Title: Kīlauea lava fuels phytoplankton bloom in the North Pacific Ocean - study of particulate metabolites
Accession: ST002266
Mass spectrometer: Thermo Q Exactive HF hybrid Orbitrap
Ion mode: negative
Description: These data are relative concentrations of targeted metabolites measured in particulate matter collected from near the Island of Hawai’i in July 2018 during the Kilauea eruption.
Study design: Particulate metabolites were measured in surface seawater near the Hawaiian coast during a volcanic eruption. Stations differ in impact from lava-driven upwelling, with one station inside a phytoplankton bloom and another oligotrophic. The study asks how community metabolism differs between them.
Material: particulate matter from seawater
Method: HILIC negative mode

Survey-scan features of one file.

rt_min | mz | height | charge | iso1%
21.20 | 107.0353 | 6.3e5 | - | -
21.20 | 109.0397 | 5.6e5 | - | -
21.20 | 83.0239 | 4.6e5 | - | -
21.24 | 102.9876 | 9.5e5 | - | -
21.30 | 90.9702 | 4.9e6 | - | -
21.30 | 94.9795 | 1.2e6 | - | -
21.30 | 114.9352 | 3.6e5 | - | -
21.31 | 60.9830 | 5.8e5 | - | -
21.34 | 60.8695 | 3.7e5 | - | -
21.36 | 61.1146 | 4.1e5 | - | -
21.40 | 62.9961 | 4.2e6 | - | -
21.42 | 132.9834 | 1.5e6 | - | -
21.53 | 106.0400 | 1.5e7 | 1 | 5
21.53 | 109.0397 | 7.9e6 | - | -
21.53 | 107.0353 | 6.8e6 | - | -
21.53 | 91.0291 | 5.4e6 | - | -
21.53 | 134.0351 | 4.1e6 | - | -
21.53 | 90.0087 | 3.6e6 | - | -
21.53 | 136.0508 | 3.0e6 | - | -
21.53 | 148.0509 | 2.8e6 | - | -
21.53 | 121.0398 | 2.2e6 | - | -
21.53 | 124.0507 | 2.1e6 | - | -
21.53 | 131.0354 | 2.1e6 | - | -
21.53 | 105.0448 | 2.1e6 | - | -
21.53 | 145.0512 | 2.0e6 | - | -
21.53 | 81.0447 | 1.7e6 | - | -
21.53 | 118.0401 | 1.5e6 | - | -
21.53 | 163.0619 | 1.5e6 | - | -
21.53 | 132.0558 | 1.5e6 | - | -
21.53 | 121.0510 | 1.5e6 | - | -
21.53 | 120.0557 | 1.4e6 | - | -
21.53 | 149.0461 | 1.4e6 | - | -
21.53 | 82.0399 | 1.3e6 | - | -
21.53 | 150.0665 | 1.3e6 | - | -
21.53 | 123.0554 | 1.3e6 | - | -
21.53 | 117.0197 | 1.3e6 | - | -
21.53 | 116.0244 | 1.3e6 | - | -
21.53 | 175.0621 | 1.3e6 | - | -
21.53 | 130.0402 | 1.2e6 | - | -
21.53 | 146.0352 | 1.2e6 | - | -
21.53 | 133.0511 | 1.2e6 | - | -
21.53 | 160.0510 | 1.0e6 | - | -
21.53 | 89.0134 | 9.8e5 | - | -
21.53 | 173.0464 | 8.3e5 | - | -
21.53 | 162.0667 | 8.1e5 | - | -
21.53 | 111.0554 | 8.1e5 | - | -
21.53 | 187.0622 | 7.7e5 | - | -
21.53 | 157.0512 | 7.1e5 | - | -
21.53 | 138.0664 | 6.9e5 | - | -
21.53 | 189.0778 | 6.9e5 | - | -
21.53 | 147.0669 | 6.7e5 | - | -
21.53 | 135.0555 | 6.2e5 | - | -
21.53 | 159.0669 | 6.1e5 | - | -
21.53 | 202.0732 | 5.2e5 | - | -
21.53 | 217.0729 | 4.5e5 | - | -
21.53 | 144.0559 | 3.9e5 | - | -
21.53 | 172.0622 | 3.8e5 | - | -
